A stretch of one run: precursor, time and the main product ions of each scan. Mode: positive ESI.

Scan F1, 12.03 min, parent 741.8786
(158.9664, 36); (200.9473, 30); (216.9241, 24); (226.9501, 100); (234.8919, 14); (265.9678, 48); (311.9292, 17); (330.2791, 14); (333.9547, 30); (336.9314, 59); (362.9318, 13); (370.8900, 14); (401.9368, 24); (404.9284, 31); (430.9209, 14); (446.8919, 15); (471.9274, 15); (472.9005, 26); (499.9224, 16); (537.8839, 16); (566.8950, 25); (686.4825, 15)

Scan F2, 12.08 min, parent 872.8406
(158.9627, 17); (226.9486, 100); (227.9570, 14); (228.9541, 14); (294.9429, 26); (352.8931, 15); (362.9251, 42); (363.9378, 13); (430.9143, 91); (432.8949, 15); (498.8969, 27); (523.5600, 16); (566.8824, 32); (567.8798, 25); (584.9993, 17); (600.8648, 15); (605.8972, 24); (702.8398, 19); (770.8516, 17); (804.7675, 14); (838.8241, 14); (839.8572, 24)

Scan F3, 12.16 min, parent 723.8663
(129.9873, 14); (226.9519, 100); (228.9544, 13); (265.9606, 21); (294.9391, 12); (313.2729, 12); (313.9284, 16); (357.1750, 12); (362.9221, 21); (401.0044, 11); (430.9153, 23); (442.9440, 11); (469.9315, 21); (470.9302, 12); (498.8932, 15); (540.9102, 13); (566.9126, 15); (593.5800, 11); (605.9056, 11); (670.8555, 11); (685.4323, 56); (686.4442, 14)

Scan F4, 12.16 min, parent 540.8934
(129.9900, 31); (153.0589, 21); (158.9669, 35); (200.9541, 100); (200.9920, 19); (226.9536, 67); (242.9199, 16); (267.0591, 16); (268.9422, 15); (270.9859, 16); (271.0547, 14); (279.8936, 16); (323.1812, 17); (336.9268, 17); (352.8964, 15); (381.0147, 18); (409.2078, 18); (409.2520, 15); (453.3457, 14); (475.3354, 15); (497.4015, 18); (539.3654, 18)

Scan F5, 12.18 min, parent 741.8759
(200.9843, 14); (226.9858, 100); (230.9670, 18); (242.9615, 14); (266.0040, 38); (269.0064, 17); (294.9872, 14); (336.9859, 55); (337.0560, 15); (362.9857, 35); (394.9477, 15); (401.9937, 27); (404.9819, 29); (430.9760, 21); (433.3048, 19); (434.9724, 15); (443.9769, 14); (469.3835, 16); (498.9854, 17); (502.9679, 14); (542.9519, 14); (739.7147, 15)

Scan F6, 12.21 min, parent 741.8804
(159.0096, 20); (176.0080, 10); (201.0075, 34); (227.0089, 100); (266.0334, 23); (266.0755, 12); (267.0411, 10); (334.0356, 10); (335.1934, 14); (337.0224, 45); (363.0160, 37); (369.9859, 12); (398.9508, 11); (402.0421, 20); (405.0210, 15); (431.0273, 13); (433.0320, 10); (499.0449, 10); (580.0688, 15); (617.3013, 10); (635.0419, 12); (635.0820, 10)

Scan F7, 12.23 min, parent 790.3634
(90.9932, 12); (158.9900, 45); (198.0065, 22); (200.9834, 11); (226.9870, 100); (242.9635, 11); (243.9815, 36); (245.1089, 12); (325.0402, 11); (362.9836, 28); (378.9357, 13); (379.9821, 17); (381.0113, 12); (393.0117, 11); (401.9954, 20); (404.9765, 23); (431.9930, 13); (446.9546, 14); (488.9522, 12); (498.9707, 20); (522.6768, 16); (540.9519, 13)

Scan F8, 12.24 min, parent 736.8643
(158.9719, 41); (226.9622, 100); (255.9977, 11); (294.9510, 27); (336.9542, 9); (362.9443, 52); (364.9409, 9); (395.0798, 10); (396.9333, 9); (398.2429, 10); (430.9397, 53); (465.2334, 12); (498.9287, 14); (499.9376, 13); (522.6236, 23); (523.6176, 10); (566.9073, 27); (583.9169, 13); (634.9097, 33); (702.8931, 30); (703.8956, 9); (704.8978, 9)

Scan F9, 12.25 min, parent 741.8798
(106.9505, 16); (133.0022, 18); (158.9727, 30); (200.9632, 45); (226.9610, 100); (227.9728, 19); (228.9716, 19); (265.9738, 30); (270.9893, 17); (289.1759, 35); (294.9511, 17); (333.9761, 27); (336.9384, 69); (362.9502, 30); (404.9455, 20); (430.9333, 29); (432.1377, 16); (433.9434, 16); (469.9500, 37); (502.9007, 16); (674.6410, 17); (699.5111, 18)

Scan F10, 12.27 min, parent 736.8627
(90.9776, 11); (135.0520, 9); (158.9639, 30); (175.9511, 10); (226.9506, 100); (228.9566, 8); (270.9784, 10); (294.9426, 15); (362.9272, 55); (363.9294, 9); (393.9129, 8); (394.8733, 8); (401.9280, 12); (430.9124, 57); (452.4927, 9); (463.8707, 8); (498.8986, 18); (566.8795, 17); (588.4396, 10); (628.1581, 10); (634.8718, 9); (702.8620, 9)

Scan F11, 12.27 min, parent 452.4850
(134.9989, 7); (158.9637, 7); (179.0586, 5); (200.2048, 10); (200.9546, 7); (226.2484, 6); (226.9513, 10); (230.9302, 3); (240.2711, 5); (242.2557, 5); (247.0963, 7); (261.0303, 5); (264.9224, 2); (270.3170, 5); (340.1772, 5); (363.2965, 5); (368.3782, 3); (389.2972, 2); (437.3434, 3); (452.4809, 100)

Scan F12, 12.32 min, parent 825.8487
(50.0689, 17); (135.0025, 20); (184.0723, 22); (200.9509, 19); (226.9548, 100); (237.9378, 20); (265.9683, 18); (270.9798, 19); (352.8932, 17); (362.9285, 22); (378.8990, 20); (420.8897, 36); (430.9148, 49); (472.9014, 30); (537.9242, 35); (556.8920, 21); (605.9094, 18); (608.9013, 22); (622.8932, 17); (676.8646, 17); (702.8802, 20); (770.8638, 23)

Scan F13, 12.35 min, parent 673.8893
(129.9864, 23); (200.9529, 72); (226.9520, 97); (227.9587, 14); (242.9206, 18); (265.9626, 100); (266.9726, 18); (268.9558, 15); (282.9718, 14); (312.9524, 22); (333.9489, 22); (336.9312, 36); (362.9337, 28); (368.2573, 18); (379.9317, 18); (401.9397, 20); (404.9034, 17); (420.9741, 15); (430.9176, 20); (459.4126, 13); (472.9217, 14); (516.9736, 23)

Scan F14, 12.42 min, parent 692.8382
(132.9923, 17); (135.0127, 15); (158.9765, 31); (159.9879, 12); (174.9479, 14); (216.9358, 31); (218.9300, 16); (226.9619, 100); (227.9712, 15); (265.9780, 22); (294.9578, 24); (321.2532, 15); (352.9231, 14); (354.9201, 23); (363.9453, 14); (365.1726, 15); (366.9193, 17); (368.9322, 16); (404.9348, 23); (421.1086, 12); (542.8588, 15); (649.5690, 13)

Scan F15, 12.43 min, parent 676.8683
(200.9782, 36); (226.9837, 100); (243.9668, 16); (263.1725, 21); (265.9991, 30); (271.0161, 25); (332.3580, 17); (336.9763, 50); (362.9817, 39); (404.9698, 56); (419.4387, 16); (430.9765, 19); (431.9754, 22); (469.9939, 23); (470.0044, 18); (470.9974, 17); (472.9724, 38); (475.0112, 26); (498.9768, 18); (543.0306, 17); (582.9332, 18); (585.1987, 18)

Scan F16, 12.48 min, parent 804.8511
(226.9523, 100); (242.9236, 8); (265.9604, 7); (362.9295, 28); (363.9384, 12); (364.9148, 7); (430.9160, 33); (431.9296, 7); (447.3476, 7); (464.9008, 7); (469.3310, 7); (472.8990, 7); (498.8975, 15); (566.8835, 8); (582.8730, 7); (598.1695, 7); (634.8728, 9); (668.8916, 8); (702.8584, 11); (703.8513, 7); (770.8599, 7); (771.8475, 9)

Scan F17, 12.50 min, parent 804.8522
(90.9469, 10); (158.9884, 19); (226.9850, 100); (257.0174, 11); (294.9823, 19); (335.2795, 10); (362.9821, 27); (402.0125, 9); (409.2195, 9); (430.9737, 28); (431.9650, 11); (498.9719, 17); (522.6630, 9); (557.9337, 9); (566.9750, 14); (626.9514, 10); (634.9742, 12); (667.5146, 10); (670.2840, 10); (702.9635, 28); (721.4921, 11); (735.5829, 10)

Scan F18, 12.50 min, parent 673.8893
(133.0123, 15); (158.9865, 40); (174.9678, 17); (181.1263, 18); (189.1116, 16); (200.9812, 54); (226.9821, 100); (242.9581, 27); (263.1318, 15); (265.9975, 31); (268.9980, 28); (285.0091, 19); (294.9817, 16); (298.9517, 17); (336.9768, 33); (352.9482, 17); (362.9757, 17); (387.2145, 15); (430.9935, 16); (436.9639, 15); (503.4367, 18); (671.4316, 18)

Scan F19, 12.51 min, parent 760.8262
(158.9877, 25); (168.9547, 13); (226.9848, 100); (227.9802, 11); (281.9797, 14); (352.9504, 19); (354.9417, 23); (362.9761, 19); (366.9567, 11); (393.3551, 13); (401.9911, 19); (404.9703, 12); (420.9461, 38); (430.9811, 12); (447.9659, 15); (472.9758, 13); (488.9310, 13); (502.2808, 11); (503.9638, 16); (606.5483, 13); (634.9753, 16); (758.7471, 14)

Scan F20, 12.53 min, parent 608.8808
(159.0034, 17); (201.0038, 84); (227.0096, 55); (244.0038, 13); (249.2111, 15); (266.0313, 73); (267.0396, 23); (295.0154, 18); (337.0128, 100); (338.0184, 14); (339.0293, 14); (339.2455, 12); (363.0166, 26); (377.0392, 12); (380.0133, 13); (402.0722, 15); (405.0198, 51); (431.0266, 31); (448.0189, 24); (474.0214, 14); (541.0286, 12); (584.0137, 20)

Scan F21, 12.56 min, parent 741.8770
(140.9787, 17); (158.9915, 20); (200.9819, 18); (226.9936, 100); (266.0084, 36); (268.0158, 19); (294.9976, 29); (335.2801, 16); (336.0750, 15); (336.9871, 70); (361.2270, 17); (362.9986, 24); (398.0057, 18); (401.2683, 17); (403.0445, 17); (404.9866, 49); (409.2657, 16); (430.9999, 33); (433.3089, 19); (470.0119, 18); (573.2462, 16); (582.9846, 16)

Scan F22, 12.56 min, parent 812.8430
(69.9223, 23); (150.1544, 100); (200.9917, 19); (226.9929, 88); (242.9639, 18); (334.0312, 19); (362.9969, 44); (404.9848, 20); (430.9921, 33); (440.3387, 18); (470.0171, 25); (472.9954, 33); (474.9789, 18); (538.0272, 21); (540.9803, 53); (543.0251, 52); (584.0135, 23); (606.0110, 22); (676.9949, 18); (677.0296, 18); (677.9758, 18); (719.9682, 23)

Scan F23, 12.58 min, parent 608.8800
(129.9989, 16); (131.0107, 16); (135.0114, 15); (158.9800, 58); (177.1156, 16); (200.9742, 45); (226.9758, 83); (242.9450, 18); (249.1834, 15); (251.1603, 18); (265.9879, 100); (268.9805, 19); (269.9902, 15); (271.0113, 16); (272.0055, 18); (286.9362, 17); (336.9643, 90); (362.9634, 59); (404.9603, 51); (430.9565, 18); (472.9568, 19); (605.2844, 21)

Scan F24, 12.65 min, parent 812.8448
(91.0081, 15); (150.1444, 100); (200.9745, 17); (226.9769, 64); (242.9713, 20); (266.0003, 15); (294.9747, 22); (362.9666, 22); (401.9904, 29); (404.9537, 22); (430.9628, 19); (469.9870, 25); (470.9653, 15); (473.9651, 15); (505.7068, 17); (535.9724, 17); (537.9796, 17); (540.9560, 29); (566.9756, 19); (605.9661, 20); (608.9504, 17); (804.9363, 15)

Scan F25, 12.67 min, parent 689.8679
(158.9972, 28); (200.9940, 20); (218.9655, 14); (227.0009, 100); (243.9991, 16); (266.0150, 17); (270.0413, 17); (282.9980, 17); (283.0482, 20); (294.9944, 14); (337.0024, 27); (352.9741, 16); (363.0070, 32); (395.1439, 14); (405.0110, 16); (417.0496, 17); (418.1966, 18); (431.0009, 27); (433.0036, 31); (473.0031, 27); (547.2968, 17); (569.0488, 15)

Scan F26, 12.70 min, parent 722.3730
(178.9920, 18); (226.9943, 100); (266.0074, 27); (294.9908, 18); (310.9762, 19); (336.9943, 18); (362.9953, 49); (405.0402, 17); (430.9942, 47); (447.9840, 26); (449.0219, 22); (465.3074, 16); (472.9855, 16); (498.9804, 21); (499.9985, 16); (540.9971, 18); (567.0110, 23); (584.0311, 16); (608.9892, 20); (676.9867, 29); (706.9948, 17); (719.6581, 24)

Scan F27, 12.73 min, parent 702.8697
(158.9637, 8); (226.9527, 100); (227.9553, 4); (294.9412, 9); (362.9268, 24); (430.9141, 11)

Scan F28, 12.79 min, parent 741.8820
(129.9878, 16); (158.9645, 21); (169.1557, 15); (189.0517, 16); (200.9523, 36); (201.9617, 14); (226.9559, 100); (227.9536, 15); (265.9640, 64); (268.9433, 14); (283.9412, 17); (294.9435, 32); (336.9304, 30); (341.0099, 15); (362.9271, 33); (401.9423, 24); (404.9089, 24); (422.8929, 14); (430.9133, 23); (443.0964, 15); (470.9390, 15); (472.8955, 16)

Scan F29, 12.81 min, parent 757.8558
(158.9704, 26); (226.9502, 100); (265.9651, 34); (336.9294, 16); (352.9137, 22); (362.9278, 24); (367.0259, 19); (400.2209, 18); (401.9268, 20); (420.8863, 25); (430.9102, 58); (431.9138, 18); (486.9200, 16); (488.8624, 21); (499.9055, 16); (527.8923, 18); (531.0842, 26); (556.8611, 52); (566.8912, 18); (645.2712, 21); (673.9185, 18); (755.4624, 18)

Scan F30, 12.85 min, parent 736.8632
(158.9645, 34); (159.9679, 8); (226.9520, 100); (227.9509, 14); (228.9488, 17); (272.9786, 10); (294.9407, 18); (296.9572, 12); (362.9320, 29); (396.9385, 8); (430.9159, 46); (431.9154, 13); (462.9692, 8); (464.7523, 8); (498.9042, 23); (529.9146, 9); (566.8903, 30); (572.8480, 9); (634.7979, 10); (634.8900, 10); (673.5862, 9); (702.8587, 13)

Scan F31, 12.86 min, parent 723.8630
(148.9556, 14); (158.9641, 16); (226.9526, 100); (242.9280, 16); (265.9651, 23); (294.9409, 13); (347.1778, 13); (352.2393, 13); (362.9283, 34); (379.9284, 14); (380.8950, 16); (399.3051, 13); (401.9442, 14); (472.9006, 17); (498.9041, 22); (608.8812, 16); (609.8860, 14); (663.4750, 13); (676.0833, 13); (685.4341, 34); (686.4201, 13); (702.8713, 13)

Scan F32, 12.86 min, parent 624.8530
(107.0875, 13); (140.9581, 15); (150.1286, 15); (158.9649, 27); (200.9570, 15); (216.9238, 30); (226.9509, 100); (263.1226, 10); (265.9679, 12); (336.9287, 17); (352.8922, 13); (362.9268, 17); (366.9148, 16); (370.2006, 14); (430.9020, 10); (434.9102, 11); (494.1944, 11); (522.6053, 10); (540.8879, 11); (548.8269, 10); (593.3288, 16); (621.4260, 10)

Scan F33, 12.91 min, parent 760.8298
(158.9610, 17); (216.9229, 38); (218.9167, 19); (226.9508, 100); (242.9291, 22); (269.9558, 20); (336.9384, 17); (362.9287, 38); (393.2848, 17); (401.9253, 15); (404.9164, 22); (406.9482, 17); (422.8806, 17); (430.9085, 29); (472.9057, 19); (478.8518, 16); (502.3094, 19); (502.8908, 21); (540.8854, 15); (570.8765, 19); (608.8752, 15); (757.4572, 15)

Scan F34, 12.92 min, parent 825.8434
(149.0207, 21); (158.9659, 27); (226.9514, 100); (265.9610, 16); (270.9855, 18); (333.9557, 17); (336.9274, 18); (352.8930, 31); (362.9240, 22); (430.9153, 22); (487.9832, 15); (498.8984, 17); (514.8754, 15); (538.4221, 16); (556.8593, 29); (561.9714, 15); (601.2012, 17); (608.8636, 16); (609.8791, 17); (625.8472, 18); (634.8962, 18); (691.5686, 17)

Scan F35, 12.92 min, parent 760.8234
(158.9694, 14); (162.9413, 15); (176.9375, 15); (200.9459, 30); (226.9542, 100); (265.9605, 14); (268.2993, 16); (270.9855, 23); (294.9739, 14); (336.9318, 25); (352.8970, 22); (354.8875, 14); (362.9203, 35); (401.9209, 16); (415.9741, 14); (420.8825, 24); (430.9072, 29); (472.9097, 14); (494.5601, 16); (540.9047, 20); (698.9940, 15); (706.8240, 15)

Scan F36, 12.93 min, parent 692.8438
(160.9708, 16); (200.9509, 20); (201.9634, 14); (216.9246, 43); (226.9512, 100); (265.9605, 14); (268.9581, 19); (294.9422, 25); (332.2776, 14); (336.9267, 24); (352.8988, 18); (355.0450, 14); (362.9298, 34); (404.9243, 17); (406.9076, 14); (434.8946, 16); (448.8940, 16); (459.8898, 14); (472.8820, 15); (537.9004, 14); (550.9485, 18); (565.8088, 16)

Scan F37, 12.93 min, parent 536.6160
(129.9884, 35); (158.9650, 23); (159.9725, 15); (197.9773, 26); (198.9597, 10); (198.9794, 13); (200.9480, 11); (216.0480, 12); (226.9543, 22); (230.9235, 12); (235.1323, 10); (242.9288, 15); (265.9691, 17); (265.9962, 11); (271.2772, 12); (313.9068, 10); (336.9446, 10); (340.1450, 11); (364.9265, 9); (445.2793, 11); (496.2877, 10); (536.6154, 100)

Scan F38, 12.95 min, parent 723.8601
(158.9638, 34); (226.9494, 100); (227.9582, 14); (237.1198, 20); (249.1374, 15); (265.9608, 23); (294.9319, 18); (310.9797, 14); (362.9240, 22); (404.9135, 18); (412.9471, 14); (430.9156, 26); (432.9102, 29); (447.9041, 19); (472.8941, 14); (498.8864, 33); (541.9136, 15); (605.8942, 28); (613.0181, 15); (634.8779, 21); (676.8663, 17); (685.4373, 25)

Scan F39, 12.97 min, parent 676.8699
(129.9846, 30); (200.9469, 19); (226.9504, 54); (242.9214, 41); (243.9281, 20); (265.9666, 53); (266.9614, 18); (270.9719, 51); (308.1711, 19); (313.0147, 22); (336.9326, 72); (362.9193, 29); (378.8940, 21); (401.9574, 20); (404.9160, 100); (405.9290, 25); (430.9142, 30); (446.8899, 29); (472.9052, 41); (473.9021, 29); (498.8991, 23); (542.9235, 20)

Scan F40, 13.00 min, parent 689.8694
(129.9614, 21); (158.9360, 17); (200.9224, 20); (226.9103, 100); (228.9067, 19); (268.9164, 23); (294.8881, 45); (295.8851, 17); (331.1303, 22); (336.8655, 18); (352.8718, 19); (358.8833, 21); (362.8615, 48); (420.8149, 26); (430.8340, 48); (431.8472, 31); (534.8676, 17); (550.9659, 18); (566.7748, 19); (608.7833, 35); (650.7388, 17); (686.3090, 17)

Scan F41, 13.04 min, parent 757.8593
(141.0269, 18); (158.9369, 19); (200.9162, 16); (216.8817, 21); (226.9117, 100); (294.8908, 17); (336.8717, 22); (338.8704, 17); (352.8426, 24); (362.8584, 25); (404.8364, 18); (430.8296, 32); (472.8216, 37); (498.8153, 19); (537.8701, 16); (553.7915, 19); (566.7944, 24); (674.7602, 17); (676.7535, 18); (687.4162, 18); (693.8696, 19); (744.7224, 20)

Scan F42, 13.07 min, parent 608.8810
(158.9558, 13); (174.9233, 9); (200.9409, 87); (226.9373, 36); (236.1294, 10); (265.9524, 12); (268.9480, 10); (295.9277, 10); (310.8951, 9); (336.9076, 100); (337.9005, 16); (338.9219, 12); (362.9032, 35); (404.8916, 46); (405.8983, 10); (430.8790, 15); (446.8548, 12); (447.8685, 15); (472.8711, 9); (498.8584, 9); (498.9616, 8); (605.8538, 8)

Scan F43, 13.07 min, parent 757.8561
(158.9544, 19); (226.9399, 100); (265.9414, 10); (294.9231, 25); (362.9080, 17); (363.8979, 10); (404.8849, 16); (420.8539, 33); (430.8902, 26); (430.9286, 10); (469.8898, 14); (472.8525, 10); (488.8382, 13); (537.8775, 11); (540.8608, 15); (557.8411, 11); (608.8480, 10); (636.8455, 13); (676.8257, 14); (694.7968, 11); (704.8574, 9); (719.2804, 11)

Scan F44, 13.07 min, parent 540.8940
(129.9839, 23); (134.9942, 19); (158.9575, 41); (160.9587, 12); (174.9393, 24); (175.9542, 13); (180.0857, 13); (197.9608, 11); (200.9398, 100); (221.9574, 16); (226.9394, 62); (242.9137, 12); (257.1490, 11); (264.1077, 13); (265.9493, 11); (268.9323, 13); (310.1689, 12); (310.9088, 12); (336.8916, 12); (378.8902, 14); (395.1037, 13); (538.5820, 13)

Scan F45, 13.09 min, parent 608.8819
(158.9661, 6); (197.9773, 7); (200.9519, 100); (226.9502, 49); (227.9500, 11); (228.9722, 7); (243.9423, 6); (265.9588, 5); (270.9889, 6); (294.9364, 9); (298.9144, 6); (305.1781, 6); (311.9319, 6); (317.2159, 6); (318.9587, 8); (336.9272, 31); (362.9275, 19); (378.9212, 9); (379.9176, 5); (405.0552, 10); (430.9168, 14); (544.8603, 6)

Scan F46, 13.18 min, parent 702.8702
(158.9652, 9); (226.9527, 100); (227.9554, 5); (294.9393, 8); (362.9278, 28); (430.9162, 15)

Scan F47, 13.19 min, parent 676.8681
(158.9631, 31); (200.9512, 100); (226.9512, 42); (242.9250, 19); (266.9616, 8); (268.9357, 15); (296.9396, 7); (306.8938, 9); (310.9419, 9); (336.9269, 51); (337.9296, 15); (338.9273, 8); (362.9258, 12); (363.9316, 8); (364.9385, 7); (375.9352, 7); (378.9009, 8); (404.9135, 12); (430.9049, 12); (442.8761, 10); (472.9261, 8); (582.8820, 14)

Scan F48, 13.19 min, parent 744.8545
(106.9535, 15); (158.9660, 23); (174.9369, 17); (200.9576, 15); (226.9513, 100); (242.9241, 40); (242.9572, 17); (244.9242, 15); (336.9317, 48); (362.9288, 31); (364.2431, 16); (404.9188, 53); (430.9186, 73); (444.8608, 18); (446.8992, 38); (447.8952, 15); (472.9004, 46); (540.8881, 81); (578.8646, 18); (608.8889, 42); (702.8589, 43); (718.8336, 39)

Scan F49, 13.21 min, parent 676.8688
(158.9610, 20); (200.9510, 40); (201.9548, 12); (226.9498, 66); (228.9508, 12); (242.9238, 55); (306.9011, 17); (336.9252, 98); (337.9282, 13); (362.9316, 25); (363.9307, 26); (378.9029, 11); (404.9151, 100); (405.9210, 18); (430.9092, 29); (431.9159, 17); (472.9014, 29); (514.8907, 21); (540.8798, 30); (566.8815, 13); (566.9307, 13); (583.8775, 11)

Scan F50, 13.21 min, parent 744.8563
(158.9623, 13); (200.9520, 13); (226.9501, 76); (242.9300, 31); (310.9271, 14); (336.9244, 63); (362.9270, 43); (378.9005, 28); (381.1848, 15); (390.1267, 13); (404.9099, 51); (430.9107, 57); (446.8800, 16); (447.8696, 15); (472.9005, 100); (474.9416, 15); (540.8809, 42); (541.8964, 13); (608.8663, 14); (646.8813, 19); (650.8506, 16); (702.8657, 30)

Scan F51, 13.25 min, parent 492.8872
(90.9772, 8); (158.9668, 15); (208.9351, 6); (220.8663, 7); (220.9353, 96); (221.9450, 7); (222.9434, 8); (226.9521, 11); (257.1231, 7); (286.8920, 7); (288.9216, 100); (306.8592, 7); (343.2797, 6); (350.8875, 10); (350.9268, 7); (351.8950, 7); (360.9345, 7); (375.8384, 6); (418.8736, 6); (457.8397, 7); (491.2986, 7); (491.3350, 11)

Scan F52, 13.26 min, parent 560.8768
(90.9763, 11); (158.9652, 35); (200.9496, 7); (214.9176, 6); (216.9237, 8); (219.2308, 8); (220.9358, 81); (221.9400, 6); (222.9378, 6); (226.9544, 15); (238.9456, 14); (262.8251, 7); (286.9189, 8); (288.9223, 100); (289.9263, 11); (330.8429, 7); (330.8682, 6); (350.8966, 7); (378.8771, 7); (454.8722, 6); (495.8449, 7); (507.2860, 8)

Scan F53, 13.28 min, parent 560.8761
(90.9714, 11); (158.9662, 15); (204.9612, 13); (220.9371, 76); (220.9756, 10); (226.9517, 27); (234.1690, 12); (246.9468, 13); (256.9730, 14); (288.9212, 100); (289.9249, 22); (304.9140, 11); (331.9803, 11); (350.8875, 11); (354.8990, 11); (356.9142, 11); (360.8927, 11); (392.8127, 11); (421.8765, 11); (434.8634, 18); (440.8449, 12); (494.2462, 14)

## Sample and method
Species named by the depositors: Scleractinia
Acquired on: maXis
Preparation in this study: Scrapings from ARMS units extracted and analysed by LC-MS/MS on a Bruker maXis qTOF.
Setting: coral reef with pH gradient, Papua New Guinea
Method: maXis qTOF LC-MS
Material: ARMS unit scrapings
Data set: Papua New Guinea pH gradient ARMS
MassIVE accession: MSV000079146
